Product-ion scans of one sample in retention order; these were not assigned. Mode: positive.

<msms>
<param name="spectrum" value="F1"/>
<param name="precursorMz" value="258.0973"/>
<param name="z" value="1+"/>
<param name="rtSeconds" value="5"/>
<mz_values>119.095 128.153 129.089 137.082 151.982 182.108 184.171 186.198 197.826 204.196 211.135 212.156 216.821 226.124 239.265 240.247 241.246</mz_values>
<intensity_values>66 58 197 43 63 129 48 395 215 54 119 248 271 153 583 751 999</intensity_values>
</msms>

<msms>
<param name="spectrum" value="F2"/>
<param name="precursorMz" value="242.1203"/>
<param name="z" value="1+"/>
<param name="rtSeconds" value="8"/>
<mz_values>86.089 111.057 125.163 131.940 149.082 170.191 178.997 181.032 181.954 196.102 197.076 200.076 200.805 207.144 213.061 214.071 214.845 223.236 224.189</mz_values>
<intensity_values>33 73 160 236 88 70 62 63 999 127 57 135 150 233 110 53 200 612 504</intensity_values>
</msms>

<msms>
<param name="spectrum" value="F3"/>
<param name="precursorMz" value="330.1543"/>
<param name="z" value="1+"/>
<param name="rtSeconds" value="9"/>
<mz_values>131.928 145.157 165.172 181.148 186.108 209.105 210.956 244.902 247.037 248.040 253.053 254.091 256.289 258.135 271.028 284.121 292.250 295.093 301.245 311.173 312.131 313.032</mz_values>
<intensity_values>102 145 92 156 999 110 270 293 95 367 342 283 108 156 316 236 100 104 97 126 759 416</intensity_values>
</msms>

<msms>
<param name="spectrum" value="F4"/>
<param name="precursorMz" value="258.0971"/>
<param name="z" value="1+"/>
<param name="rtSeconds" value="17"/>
<mz_values>114.085 123.026 147.165 161.127 164.082 168.134 172.043 175.107 186.194 187.117 188.201 198.878 200.018 217.092 223.143 226.963 228.185 230.100 233.044 239.287 241.233 242.787</mz_values>
<intensity_values>127 202 123 120 133 73 111 192 431 158 280 257 234 560 64 98 106 170 152 570 999 68</intensity_values>
</msms>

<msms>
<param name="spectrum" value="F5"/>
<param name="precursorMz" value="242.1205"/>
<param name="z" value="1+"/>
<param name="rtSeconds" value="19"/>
<mz_values>103.073 110.038 113.100 121.114 129.003 143.015 149.189 165.043 182.120 183.072 185.102 197.096 198.014 199.232 200.126 200.993 218.957 223.281 224.224 225.072 226.188</mz_values>
<intensity_values>411 103 68 57 33 43 299 143 999 38 106 125 190 76 472 37 133 231 477 154 251</intensity_values>
</msms>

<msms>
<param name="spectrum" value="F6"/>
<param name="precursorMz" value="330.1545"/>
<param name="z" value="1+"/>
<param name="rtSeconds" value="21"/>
<mz_values>129.001 145.147 182.132 186.131 204.166 244.880 248.039 249.002 252.024 257.180 258.009 267.965 269.103 270.285 270.958 272.149 284.053 289.088 303.150 306.948 312.010 312.979</mz_values>
<intensity_values>116 289 92 999 101 176 165 171 79 131 133 78 92 133 130 145 81 274 122 111 632 532</intensity_values>
</msms>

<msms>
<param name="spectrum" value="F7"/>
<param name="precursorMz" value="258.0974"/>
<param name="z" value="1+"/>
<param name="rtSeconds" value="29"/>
<mz_values>58.952 109.020 115.118 127.053 130.108 135.103 167.971 176.159 186.124 198.157 200.143 201.202 209.909 214.107 216.161 216.933 240.046 241.049</mz_values>
<intensity_values>67 90 239 123 146 104 187 141 999 119 440 225 60 192 339 218 183 631</intensity_values>
</msms>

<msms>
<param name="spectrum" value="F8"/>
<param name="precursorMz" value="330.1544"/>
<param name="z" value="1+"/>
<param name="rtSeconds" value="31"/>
<mz_values>137.001 145.151 155.076 171.030 181.112 186.023 187.074 196.077 197.084 211.055 240.080 247.966 258.147 270.728 272.103 285.284 288.921 294.256 308.722 311.364 312.272 313.264</mz_values>
<intensity_values>196 221 131 128 159 999 136 131 269 389 178 569 396 266 157 274 367 176 244 625 481 624</intensity_values>
</msms>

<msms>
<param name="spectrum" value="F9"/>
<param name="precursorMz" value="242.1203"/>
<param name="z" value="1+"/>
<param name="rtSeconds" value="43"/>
<mz_values>100.078 112.149 114.106 123.117 146.034 147.991 182.146 183.223 190.156 196.176 199.766 200.955 205.223 207.083 211.208 214.158 223.947 238.837</mz_values>
<intensity_values>35 23 69 41 21 60 282 228 25 288 118 99 47 124 21 67 999 69</intensity_values>
</msms>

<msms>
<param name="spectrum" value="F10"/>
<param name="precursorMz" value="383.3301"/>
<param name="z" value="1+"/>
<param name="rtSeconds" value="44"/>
<mz_values>135.113 157.102 163.110 175.114 183.135 197.216 207.086 217.079 229.207 247.169 253.272 284.756 295.306 300.754 323.145 324.674 325.396 337.309 340.130 355.213 365.267 366.243</mz_values>
<intensity_values>52 157 121 54 50 45 66 50 43 187 78 43 64 43 209 112 42 57 45 44 999 113</intensity_values>
</msms>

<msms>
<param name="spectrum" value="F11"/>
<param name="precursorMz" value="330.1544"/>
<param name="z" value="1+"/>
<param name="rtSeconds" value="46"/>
<mz_values>185.134 186.089 201.083 202.169 211.170 230.980 245.066 248.080 258.179 268.286 269.205 270.299 272.156 273.005 284.343 288.800 293.157 295.109 300.090 310.977 312.270 313.145</mz_values>
<intensity_values>278 637 93 176 116 152 182 448 149 186 182 189 214 158 328 415 107 134 131 678 999 687</intensity_values>
</msms>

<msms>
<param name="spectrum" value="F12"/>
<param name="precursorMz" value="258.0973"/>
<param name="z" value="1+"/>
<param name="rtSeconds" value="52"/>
<mz_values>97.109 123.003 157.194 172.147 174.925 185.920 190.060 197.048 197.931 199.113 203.838 212.943 213.951 215.022 216.094 216.900 222.982 228.063 230.135 235.111 239.183 240.016</mz_values>
<intensity_values>92 56 113 157 226 93 186 232 74 235 116 126 166 118 268 283 83 62 214 185 88 999</intensity_values>
</msms>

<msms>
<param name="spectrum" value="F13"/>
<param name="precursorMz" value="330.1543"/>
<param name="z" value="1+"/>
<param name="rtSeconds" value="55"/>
<mz_values>145.094 177.093 182.155 186.076 186.965 206.066 210.935 245.031 248.009 251.924 252.917 253.995 258.130 270.234 270.942 272.026 272.960 284.325 288.995 311.268 312.373 313.199</mz_values>
<intensity_values>347 211 157 844 179 220 144 199 256 161 184 198 352 651 155 221 228 226 259 770 999 756</intensity_values>
</msms>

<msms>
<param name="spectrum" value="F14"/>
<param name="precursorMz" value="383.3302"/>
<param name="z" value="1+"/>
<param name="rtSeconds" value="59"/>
<mz_values>81.028 137.043 157.125 163.088 173.069 175.102 177.142 183.193 227.249 239.159 243.017 247.215 253.125 271.278 285.082 300.981 309.358 323.030 324.068 324.932 355.155 365.295</mz_values>
<intensity_values>109 63 211 111 61 132 144 99 65 118 80 281 100 87 83 82 72 159 71 95 58 999</intensity_values>
</msms>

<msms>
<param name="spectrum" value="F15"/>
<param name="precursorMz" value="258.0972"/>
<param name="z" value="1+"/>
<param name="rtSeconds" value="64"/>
<mz_values>112.151 124.946 161.176 162.163 173.014 183.204 186.176 188.244 191.199 196.985 198.254 200.165 217.027 223.099 230.265 234.917 239.268 240.163 241.177</mz_values>
<intensity_values>37 34 72 52 25 100 203 22 76 185 250 115 78 24 26 43 321 441 999</intensity_values>
</msms>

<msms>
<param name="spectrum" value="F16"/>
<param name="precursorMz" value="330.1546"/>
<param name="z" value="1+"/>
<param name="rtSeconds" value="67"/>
<mz_values>137.074 145.098 165.043 186.007 211.013 247.943 248.984 255.221 257.195 264.166 267.211 272.017 278.078 285.765 287.859 288.879 293.806 295.127 311.287 312.105 313.107 330.154</mz_values>
<intensity_values>27 41 25 260 35 39 45 28 33 25 29 103 28 37 24 28 29 34 26 86 100 999</intensity_values>
</msms>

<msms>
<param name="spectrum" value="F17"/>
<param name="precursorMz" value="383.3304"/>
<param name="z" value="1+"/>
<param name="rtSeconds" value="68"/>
<mz_values>149.091 157.044 163.080 192.986 211.252 215.048 219.227 225.077 243.242 247.245 253.200 257.104 271.339 285.140 295.153 298.959 303.241 322.999 325.011 339.281 365.213 366.091</mz_values>
<intensity_values>50 88 101 41 40 41 41 43 55 231 79 43 53 100 46 40 54 123 120 57 999 82</intensity_values>
</msms>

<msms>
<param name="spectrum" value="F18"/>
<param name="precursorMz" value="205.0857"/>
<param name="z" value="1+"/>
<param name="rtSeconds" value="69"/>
<mz_values>82.051 143.937 145.136 146.927 148.960 151.194 161.062 162.101 163.063 163.943 164.983 177.223 178.006 187.168 188.103</mz_values>
<intensity_values>154 65 146 502 999 73 26 70 83 271 100 101 29 348 141</intensity_values>
</msms>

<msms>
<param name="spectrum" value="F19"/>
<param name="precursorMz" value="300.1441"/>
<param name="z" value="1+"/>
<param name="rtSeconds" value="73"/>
<mz_values>140.145 151.087 168.084 169.023 169.959 190.164 199.181 206.249 214.140 240.114 241.079 254.023 254.969 256.285 257.138 257.982 259.038 262.902 264.259 265.193 282.270 283.258</mz_values>
<intensity_values>55 70 155 51 200 60 65 54 72 389 67 82 109 196 75 51 311 75 93 51 908 999</intensity_values>
</msms>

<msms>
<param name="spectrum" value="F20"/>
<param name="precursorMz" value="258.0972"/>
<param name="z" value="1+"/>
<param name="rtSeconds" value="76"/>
<mz_values>65.084 155.171 161.066 165.204 172.137 186.037 197.925 198.897 200.105 200.909 202.080 213.187 215.090 216.050 216.917 222.083 223.109 226.155 228.180 230.199 240.077 241.165</mz_values>
<intensity_values>101 127 45 118 62 380 175 194 447 55 41 160 67 79 320 62 186 480 134 138 731 999</intensity_values>
</msms>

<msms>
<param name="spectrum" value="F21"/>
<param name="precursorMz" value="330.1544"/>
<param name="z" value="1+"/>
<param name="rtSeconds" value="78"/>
<mz_values>145.021 171.085 181.040 186.167 187.086 197.114 211.135 230.093 245.019 247.177 248.119 251.006 252.951 253.929 255.193 257.973 271.127 272.112 288.941 295.207 302.937 313.246</mz_values>
<intensity_values>295 100 108 999 111 119 130 110 466 135 188 137 251 174 119 157 121 595 251 106 111 661</intensity_values>
</msms>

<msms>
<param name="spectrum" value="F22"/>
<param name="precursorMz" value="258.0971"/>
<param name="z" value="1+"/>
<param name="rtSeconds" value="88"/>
<mz_values>118.908 121.996 129.046 148.173 175.132 187.003 188.050 197.980 199.926 200.889 212.081 215.270 216.164 216.953 232.073 233.899 239.273 240.101 241.113</mz_values>
<intensity_values>36 117 27 41 26 44 78 61 39 30 46 60 123 361 47 27 302 471 999</intensity_values>
</msms>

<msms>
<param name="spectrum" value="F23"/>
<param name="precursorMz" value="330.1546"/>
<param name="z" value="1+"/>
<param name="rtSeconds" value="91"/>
<mz_values>73.061 175.164 186.106 187.184 197.229 207.169 208.134 225.132 244.979 248.016 254.085 255.186 257.185 258.222 259.162 270.060 270.791 287.041 289.021 302.801 312.312 313.269</mz_values>
<intensity_values>244 189 840 176 137 211 141 148 135 594 404 146 259 164 332 135 229 194 307 246 999 571</intensity_values>
</msms>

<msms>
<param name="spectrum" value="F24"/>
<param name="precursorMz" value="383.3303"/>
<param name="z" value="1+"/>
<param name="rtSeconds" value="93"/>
<mz_values>81.091 107.096 135.148 149.165 157.121 175.142 193.238 211.128 213.231 239.284 247.158 253.262 257.236 285.206 299.091 301.046 323.096 337.338 355.302 356.972 365.358 366.264</mz_values>
<intensity_values>118 81 77 63 221 70 125 65 73 77 368 121 105 105 68 79 191 66 97 68 999 207</intensity_values>
</msms>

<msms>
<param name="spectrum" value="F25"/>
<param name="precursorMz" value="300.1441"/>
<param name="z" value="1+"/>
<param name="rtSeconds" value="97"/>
<mz_values>135.163 148.039 165.967 168.093 211.119 212.004 225.242 228.188 232.099 239.107 239.881 243.201 250.019 255.877 257.919 259.036 264.200 265.099 272.182 281.851 283.135 287.986</mz_values>
<intensity_values>159 72 105 94 115 115 99 69 81 54 51 94 117 140 244 118 77 150 89 306 999 78</intensity_values>
</msms>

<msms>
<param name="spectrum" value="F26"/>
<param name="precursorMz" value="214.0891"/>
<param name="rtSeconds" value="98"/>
<mz_values>58.013 80.956 88.085 140.088 153.844 155.111 156.929 179.142 196.182 197.179</mz_values>
<intensity_values>56 33 150 139 128 67 126 47 999 586</intensity_values>
</msms>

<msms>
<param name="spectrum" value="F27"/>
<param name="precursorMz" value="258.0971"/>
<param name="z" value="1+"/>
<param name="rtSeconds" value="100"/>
<mz_values>59.963 70.980 103.114 134.023 147.892 158.165 164.086 184.203 186.166 186.865 194.047 198.199 199.168 199.957 202.104 212.269 215.201 220.845 225.146 234.946 239.974 241.041</mz_values>
<intensity_values>106 32 83 135 46 41 34 102 287 53 60 76 261 61 89 76 115 67 55 130 609 999</intensity_values>
</msms>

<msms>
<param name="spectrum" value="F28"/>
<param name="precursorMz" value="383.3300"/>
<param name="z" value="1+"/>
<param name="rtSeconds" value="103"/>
<mz_values>123.098 149.050 157.178 163.142 175.115 203.149 213.112 239.061 243.265 247.268 253.227 257.123 271.222 285.256 299.321 308.956 321.106 322.977 324.931 347.348 365.328 366.304</mz_values>
<intensity_values>58 63 75 112 100 54 84 57 75 191 67 105 152 60 75 61 73 102 111 54 999 100</intensity_values>
</msms>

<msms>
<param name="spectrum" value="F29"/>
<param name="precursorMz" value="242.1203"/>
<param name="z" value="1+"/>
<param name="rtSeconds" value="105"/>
<mz_values>70.948 81.052 88.099 106.124 110.136 120.110 121.158 147.137 154.162 181.062 182.103 196.126 199.159 201.182 201.854 214.196 218.773 224.223 225.210</mz_values>
<intensity_values>69 164 338 271 315 125 276 131 151 252 825 999 221 498 90 478 55 959 664</intensity_values>
</msms>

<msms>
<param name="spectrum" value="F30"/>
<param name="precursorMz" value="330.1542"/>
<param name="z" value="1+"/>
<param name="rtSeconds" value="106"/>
<mz_values>145.107 186.135 211.172 245.013 248.279 248.957 253.008 254.045 255.179 256.004 258.230 265.160 269.268 270.055 272.224 288.828 293.924 302.042 309.341 311.094 312.077 313.221</mz_values>
<intensity_values>281 903 215 332 229 221 163 220 155 171 176 164 168 259 197 332 188 150 166 569 412 999</intensity_values>
</msms>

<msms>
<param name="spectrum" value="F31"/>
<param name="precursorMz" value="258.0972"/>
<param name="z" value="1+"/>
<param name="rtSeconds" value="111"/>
<mz_values>95.131 163.136 168.219 172.003 178.815 186.048 197.980 199.118 201.204 211.961 214.140 215.107 215.776 217.001 230.086 239.086 241.095</mz_values>
<intensity_values>80 156 36 60 59 214 306 365 370 105 123 385 241 786 158 85 999</intensity_values>
</msms>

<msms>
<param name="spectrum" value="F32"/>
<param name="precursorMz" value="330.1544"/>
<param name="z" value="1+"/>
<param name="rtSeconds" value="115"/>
<mz_values>115.985 145.132 171.135 186.072 207.187 239.853 245.003 248.093 252.007 253.069 254.099 258.186 270.017 270.874 272.314 286.733 288.907 299.983 308.668 311.360 312.222 313.190</mz_values>
<intensity_values>252 700 173 623 177 217 295 771 255 220 233 320 251 169 324 308 212 192 197 346 999 770</intensity_values>
</msms>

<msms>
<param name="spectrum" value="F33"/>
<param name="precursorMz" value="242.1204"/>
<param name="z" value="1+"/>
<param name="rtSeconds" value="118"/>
<mz_values>59.016 83.097 109.134 123.111 129.053 135.148 156.193 156.957 161.046 165.183 178.113 182.190 185.020 193.957 196.204 200.122 200.919 214.126 217.875 223.193 224.195 225.157</mz_values>
<intensity_values>45 33 50 127 173 61 308 31 48 104 132 919 183 152 80 190 498 68 57 292 999 444</intensity_values>
</msms>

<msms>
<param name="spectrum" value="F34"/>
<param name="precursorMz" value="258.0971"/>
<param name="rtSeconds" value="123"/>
<mz_values>121.107 141.913 149.124 156.096 173.009 180.987 184.207 186.178 187.056 188.971 198.042 199.947 211.115 213.019 215.116 215.994 216.813 221.007 226.281 228.191 240.218 241.172</mz_values>
<intensity_values>177 66 297 116 164 166 98 795 74 87 709 347 160 93 294 277 999 138 136 84 510 986</intensity_values>
</msms>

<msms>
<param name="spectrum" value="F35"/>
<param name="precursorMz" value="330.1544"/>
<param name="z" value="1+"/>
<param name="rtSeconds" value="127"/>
<mz_values>161.204 186.130 199.940 231.165 244.754 247.920 249.062 252.908 258.142 270.081 272.260 274.179 285.117 286.179 286.993 287.876 288.905 311.261 312.278 313.174 314.280 330.150</mz_values>
<intensity_values>46 160 32 44 61 90 43 39 31 93 42 57 37 45 153 40 44 56 212 238 35 999</intensity_values>
</msms>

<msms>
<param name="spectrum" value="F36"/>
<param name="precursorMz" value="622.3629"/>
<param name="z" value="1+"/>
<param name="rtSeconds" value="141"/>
<mz_values>177.050 221.153 235.075 309.259 323.110 367.252 411.253 455.222 543.365 559.314 587.294 605.306 613.120 613.915</mz_values>
<intensity_values>12 11 13 10 13 12 11 12 11 11 230 999 236 48</intensity_values>
</msms>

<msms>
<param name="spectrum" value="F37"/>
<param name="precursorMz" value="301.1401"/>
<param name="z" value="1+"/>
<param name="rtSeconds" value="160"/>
<mz_values>245.078 255.112 256.116 272.148</mz_values>
<intensity_values>328 999 229 191</intensity_values>
</msms>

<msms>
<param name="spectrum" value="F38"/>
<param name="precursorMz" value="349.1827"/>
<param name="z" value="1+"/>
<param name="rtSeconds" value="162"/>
<mz_values>146.103 185.097 187.151 203.868 210.218 221.264 227.053 230.215 261.165 267.167 285.258 287.076 289.023 292.832 303.207 305.127 317.122 331.262 340.070 340.759 341.369 344.942</mz_values>
<intensity_values>123 294 59 57 144 129 85 146 54 427 82 122 147 61 768 143 696 999 692 818 83 62</intensity_values>
</msms>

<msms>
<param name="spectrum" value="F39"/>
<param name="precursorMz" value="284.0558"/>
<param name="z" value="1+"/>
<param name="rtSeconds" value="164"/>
<mz_values>89.072 90.115 133.010 134.088 177.184 178.136 195.171 202.123 205.116 210.101 220.049 221.195 222.132 229.292 239.135 240.018 241.222 255.123 256.134 265.252 266.236 267.129</mz_values>
<intensity_values>763 81 999 116 890 368 183 52 498 51 242 84 88 37 368 73 60 50 44 104 280 209</intensity_values>
</msms>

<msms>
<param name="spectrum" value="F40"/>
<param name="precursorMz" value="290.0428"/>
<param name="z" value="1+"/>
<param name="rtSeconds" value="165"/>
<mz_values>85.047 86.113 169.157 185.172 186.209 187.156 210.164 222.924 227.074 229.130 230.119 231.163 241.252 244.179 248.146 249.033 255.123 257.240 258.211 271.171 272.183 273.131</mz_values>
<intensity_values>113 61 105 49 49 49 70 57 999 251 613 127 48 46 73 101 152 59 113 142 239 838</intensity_values>
</msms>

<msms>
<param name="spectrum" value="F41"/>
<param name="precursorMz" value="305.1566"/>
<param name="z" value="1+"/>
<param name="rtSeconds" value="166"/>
<mz_values>137.117 154.105 164.151 165.049 192.990 202.932 217.075 221.156 223.052 227.263 239.190 241.261 245.135 246.095 259.300 269.292 273.137 275.209 277.343 281.803 287.195 288.032</mz_values>
<intensity_values>61 83 97 66 161 131 922 69 239 81 100 75 195 80 301 212 446 104 67 108 999 104</intensity_values>
</msms>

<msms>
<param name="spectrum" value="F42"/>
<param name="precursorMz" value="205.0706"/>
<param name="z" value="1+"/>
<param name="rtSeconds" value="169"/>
<mz_values>107.073 122.060 131.112 136.076 163.094 185.064 188.071 190.047 205.071</mz_values>
<intensity_values>207 22 60 999 59 79 15 52 947</intensity_values>
</msms>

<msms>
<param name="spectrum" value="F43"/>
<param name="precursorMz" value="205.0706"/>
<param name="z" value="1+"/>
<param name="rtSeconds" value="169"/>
<mz_values>106.888 131.113 136.073 147.018 149.019 159.113 160.132 163.182 164.082 185.159 186.182 187.177 188.082 190.031</mz_values>
<intensity_values>30 116 999 16 74 16 23 60 10 61 11 38 111 28</intensity_values>
</msms>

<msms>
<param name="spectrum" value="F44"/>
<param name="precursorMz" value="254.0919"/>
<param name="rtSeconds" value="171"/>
<mz_values>73.054 82.924 123.092 129.125 134.125 135.180 139.127 147.006 153.022 169.036 172.151 179.204 193.957 195.146 196.013 218.142 222.203 224.983 226.198 235.188 236.112 237.113</mz_values>
<intensity_values>53 81 73 112 48 61 47 96 87 117 74 100 198 810 124 331 676 110 240 184 999 286</intensity_values>
</msms>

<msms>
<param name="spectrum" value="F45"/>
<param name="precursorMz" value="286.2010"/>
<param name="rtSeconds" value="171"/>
<mz_values>136.075 137.079 182.022 205.071 206.074 207.077 220.058 221.061 243.112 286.197</mz_values>
<intensity_values>27 30 20 893 999 88 101 114 28 41</intensity_values>
</msms>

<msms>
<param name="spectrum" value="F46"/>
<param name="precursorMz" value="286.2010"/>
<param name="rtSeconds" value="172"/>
<mz_values>59.944 85.001 114.110 125.160 177.137 197.152 204.156 205.087 206.156 211.191 220.188 226.016 227.122 227.990 229.166 240.191 243.079 244.196 250.197 254.172 268.166 269.191</mz_values>
<intensity_values>18 162 20 28 24 18 93 181 27 29 107 27 999 26 17 59 21 96 21 32 222 182</intensity_values>
</msms>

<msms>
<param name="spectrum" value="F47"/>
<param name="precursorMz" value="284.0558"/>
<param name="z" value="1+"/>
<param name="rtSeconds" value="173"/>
<mz_values>133.056 177.095 181.131 193.063 201.931 205.051 206.072 209.051 220.108 226.273 230.102 237.192 241.241 242.191 243.259 251.281 252.177 254.069 256.299 264.972 266.223 267.216</mz_values>
<intensity_values>35 73 41 63 26 999 27 29 486 37 30 42 57 130 56 49 17 60 78 43 222 74</intensity_values>
</msms>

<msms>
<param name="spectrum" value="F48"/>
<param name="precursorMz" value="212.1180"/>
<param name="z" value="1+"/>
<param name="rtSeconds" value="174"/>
<mz_values>72.069 94.072 100.104 111.127 119.137 165.195 175.223 177.224 184.196 193.246 194.200</mz_values>
<intensity_values>351 964 429 588 972 264 215 212 968 673 999</intensity_values>
</msms>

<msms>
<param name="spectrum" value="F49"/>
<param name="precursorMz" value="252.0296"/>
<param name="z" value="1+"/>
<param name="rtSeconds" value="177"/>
<mz_values>100.060 116.017 117.975 122.967 163.091 175.034 193.090 194.243 195.179 196.146 204.176 205.196 207.106 209.200 210.202 210.999 214.908 217.020 220.222 224.100 234.099 235.005</mz_values>
<intensity_values>59 90 124 133 88 72 113 51 84 62 145 87 102 144 82 140 70 50 95 61 999 230</intensity_values>
</msms>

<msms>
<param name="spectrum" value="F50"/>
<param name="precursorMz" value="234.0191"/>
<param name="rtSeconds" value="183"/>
<mz_values>89.111 107.110 108.061 109.119 137.081 149.033 159.090 162.080 163.190 164.173 167.185 172.964 174.161 175.147 188.209 189.158 190.110 193.003 205.080 215.247 216.223 217.271</mz_values>
<intensity_values>204 159 300 124 250 95 233 152 101 192 141 362 174 425 230 214 262 259 161 999 410 161</intensity_values>
</msms>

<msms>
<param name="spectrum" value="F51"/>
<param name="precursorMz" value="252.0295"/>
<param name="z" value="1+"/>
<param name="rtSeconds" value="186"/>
<mz_values>118.133 133.058 175.134 177.176 178.122 179.139 181.232 182.156 186.180 193.224 195.224 204.197 206.122 209.012 210.106 220.183 234.021 235.150</mz_values>
<intensity_values>33 29 45 50 19 32 199 38 16 32 58 52 44 18 16 13 999 208</intensity_values>
</msms>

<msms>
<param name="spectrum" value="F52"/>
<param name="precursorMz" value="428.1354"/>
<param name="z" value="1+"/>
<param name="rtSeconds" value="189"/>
<mz_values>129.148 185.190 186.096 203.199 220.156 251.994 270.278 297.199 313.203 315.143 316.237 318.875 341.141 356.369 367.956 368.978 370.040 392.251 393.277 409.465 410.321 411.264</mz_values>
<intensity_values>76 363 211 150 92 713 73 141 109 399 592 79 91 138 193 109 999 74 122 205 396 370</intensity_values>
</msms>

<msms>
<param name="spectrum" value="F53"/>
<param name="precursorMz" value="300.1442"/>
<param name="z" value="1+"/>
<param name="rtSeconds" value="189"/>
<mz_values>99.072 240.169 241.177 255.167 272.145 282.268 283.100 284.202</mz_values>
<intensity_values>15 16 20 24 14 59 999 12</intensity_values>
</msms>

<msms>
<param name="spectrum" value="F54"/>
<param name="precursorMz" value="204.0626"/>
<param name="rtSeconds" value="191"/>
<mz_values>106.072 121.915 133.173 139.118 140.125 143.062 144.091 157.184 159.181 167.984 172.182 174.040 176.142 186.201 187.187 189.183</mz_values>
<intensity_values>201 68 176 68 111 374 999 103 121 55 280 33 110 167 148 168</intensity_values>
</msms>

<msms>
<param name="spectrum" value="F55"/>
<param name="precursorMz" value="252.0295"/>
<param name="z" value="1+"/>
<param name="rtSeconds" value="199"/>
<mz_values>117.008 123.116 136.113 149.125 152.055 167.063 169.035 175.155 177.009 180.016 181.086 192.217 193.049 195.242 209.151 211.054 212.019 215.182 216.071 233.180 234.219 235.152</mz_values>
<intensity_values>94 226 176 46 96 49 82 77 107 66 91 107 154 129 71 270 73 137 210 404 999 166</intensity_values>
</msms>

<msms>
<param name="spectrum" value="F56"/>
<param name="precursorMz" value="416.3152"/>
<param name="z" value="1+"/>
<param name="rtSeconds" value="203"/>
<mz_values>119.149 134.172 177.166 262.970 269.182 331.135 334.058 339.185 353.316 356.040 357.074 358.169 359.012 371.320 372.755 374.132 375.224 381.290 397.294 398.379 399.211 416.311</mz_values>
<intensity_values>23 15 17 24 18 18 18 38 17 36 44 32 25 21 19 15 38 28 34 114 134 999</intensity_values>
</msms>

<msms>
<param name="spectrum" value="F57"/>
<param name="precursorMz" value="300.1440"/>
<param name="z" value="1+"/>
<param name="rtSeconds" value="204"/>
<mz_values>168.108 183.190 240.203 242.207 254.155 255.131 258.136 259.030 264.287 270.892 272.228 277.117 282.140 283.188 284.083 286.110</mz_values>
<intensity_values>25 54 19 14 15 26 11 16 17 16 19 20 83 999 27 17</intensity_values>
</msms>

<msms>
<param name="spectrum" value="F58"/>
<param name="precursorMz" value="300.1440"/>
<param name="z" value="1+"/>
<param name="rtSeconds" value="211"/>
<mz_values>71.940 167.918 179.120 193.049 197.060 209.249 230.029 239.823 241.210 247.280 254.166 255.136 259.114 268.095 277.101 283.136 283.936</mz_values>
<intensity_values>13 28 14 11 20 18 12 49 11 17 10 32 32 14 10 999 20</intensity_values>
</msms>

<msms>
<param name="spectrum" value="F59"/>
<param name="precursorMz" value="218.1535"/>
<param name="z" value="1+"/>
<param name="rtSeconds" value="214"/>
<mz_values>58.043 91.124 126.095 135.102 143.059 145.187 148.105 157.973 159.064 162.145 169.166 174.137 175.072 176.069 177.014 187.219 190.136 200.167</mz_values>
<intensity_values>438 142 201 20 177 59 36 331 302 171 178 57 54 58 999 360 33 588</intensity_values>
</msms>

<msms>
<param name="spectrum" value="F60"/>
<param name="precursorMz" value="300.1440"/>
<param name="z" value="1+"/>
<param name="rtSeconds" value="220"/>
<mz_values>68.987 116.097 199.000 207.101 217.244 222.266 225.110 228.097 240.024 240.965 241.974 243.168 244.187 254.239 257.185 259.127 262.086 265.170 271.004 272.146 282.134 283.128</mz_values>
<intensity_values>56 12 18 17 18 17 39 23 24 24 25 21 39 18 23 46 17 15 16 52 234 999</intensity_values>
</msms>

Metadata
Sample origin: Homo sapiens
Acquired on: LTQ Velos ETD
Run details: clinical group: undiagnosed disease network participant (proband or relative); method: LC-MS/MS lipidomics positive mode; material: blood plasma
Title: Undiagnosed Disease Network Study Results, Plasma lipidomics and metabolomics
